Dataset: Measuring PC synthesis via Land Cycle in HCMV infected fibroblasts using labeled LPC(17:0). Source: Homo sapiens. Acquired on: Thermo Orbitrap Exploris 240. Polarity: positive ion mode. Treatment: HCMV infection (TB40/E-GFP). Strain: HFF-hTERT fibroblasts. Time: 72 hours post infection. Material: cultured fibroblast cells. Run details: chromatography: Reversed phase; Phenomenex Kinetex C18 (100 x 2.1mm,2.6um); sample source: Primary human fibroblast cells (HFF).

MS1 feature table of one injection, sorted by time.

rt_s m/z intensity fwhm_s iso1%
281 340.2927 1.9e5 13 -
281 213.0368 1.5e5 11 -
281 607.4577 1.4e5 7 82
282 315.3450 3.0e5 10 16
282 623.3169 1.4e5 11 -
283 270.1028 7.4e5 12 -
283 601.3346 1.2e5 8 -
283 242.0716 1.1e5 11 -
283 574.3502 9.9e4 13 -
284 550.3502 2.9e5 11 -
284 455.2381 2.3e5 9 -
284 312.3624 2.3e5 10 22
284 583.3241 2.1e5 9 -
284 253.2137 2.1e5 9 -
284 389.3053 1.3e5 9 37
284 371.1013 1.2e5 21 -
284 242.2478 1.1e5 11 -
284 303.2319 4.4e5 10 27
284 352.3210 4.0e5 12 20
284 508.3037 1.9e5 8 30
284 679.2938 1.9e5 9 41
284 289.2525 1.4e5 13 -
284 374.3031 1.0e5 5 -
284 620.3923 9.9e4 20 47
285 530.3239 4.0e5 11 36
285 657.3123 1.4e5 8 -
286 674.3389 7.9e5 8 37
286 433.2560 7.5e5 10 23
286 297.0909 4.6e5 14 -
286 552.3061 2.0e5 11 -
286 355.0700 2.0e5 13 -
286 634.4077 1.6e5 11 -
286 377.3260 1.2e5 29 -
286 365.3162 1.1e5 14 -
286 551.3536 9.2e4 11 -
286 337.2010 5.0e5 9 27
286 281.1383 2.1e5 11 -
286 532.3034 1.2e5 9 -
287 636.4788 1.1e5 9 -
288 667.3084 9.1e4 10 51
288 512.3944 2.7e5 9 35
288 540.3061 2.5e5 11 -
288 758.4322 2.5e5 8 41
288 713.3054 1.5e5 10 -
288 369.0817 1.4e5 9 -
288 735.2875 1.1e5 9 -
289 411.2741 6.9e5 11 24
289 716.4581 4.1e5 8 42
289 451.2667 4.0e5 9 -
289 377.3051 2.4e5 9 26
289 430.3891 2.3e5 9 -
289 313.0191 2.3e5 13 -
289 636.4239 2.2e5 13 30
289 473.2487 1.2e5 9 -
289 298.0944 1.2e5 14 -
289 350.3266 1.1e5 14 -
289 548.3706 1.0e5 10 -
289 636.9804 1.0e5 6 -
289 728.4576 1.0e5 8 -
289 301.2161 9.0e4 12 -
290 499.2174 6.5e5 10 26
290 530.4048 1.8e5 8 -
290 425.1443 1.6e5 11 -
290 333.3000 1.4e5 27 -
290 530.2857 1.1e5 11 -
290 269.2476 9.9e4 8 -
290 518.3237 6.6e5 10 32
290 662.4393 3.9e5 13 46
290 688.4269 2.6e5 11 35
290 667.4706 1.5e5 11 60
290 367.2843 1.2e5 13 -
290 356.2856 1.0e5 8 -
290 599.4077 1.0e5 8 -
290 462.4151 9.2e4 12 -
290 626.2343 9.0e4 23 -
291 666.4335 1.2e5 12 42
291 355.2820 2.6e5 9 -
291 622.4081 1.9e5 9 -
291 506.3242 1.6e5 10 -
291 452.2700 1.3e5 7 -
291 562.2880 1.3e5 10 -
291 469.3120 1.0e5 10 -
291 443.1545 1.0e5 7 -
292 498.3790 1.8e5 9 -
292 490.2907 1.8e5 9 -
292 285.2212 1.8e5 14 -
292 312.2898 1.8e5 11 -
292 632.3620 1.3e5 13 -
292 299.2581 1.2e5 6 -
292 531.4083 1.1e5 9 -
292 221.1172 9.9e4 9 -
292 422.2171 9.1e4 4 -
293 651.4426 4.1e5 11 -
293 541.3834 3.2e5 8 -
293 526.3155 1.8e5 13 -
293 595.3272 1.6e5 9 -
293 676.3531 1.4e5 6 -
293 438.2980 1.4e5 8 -
293 622.3467 1.4e5 8 -
293 658.3797 1.1e5 8 -
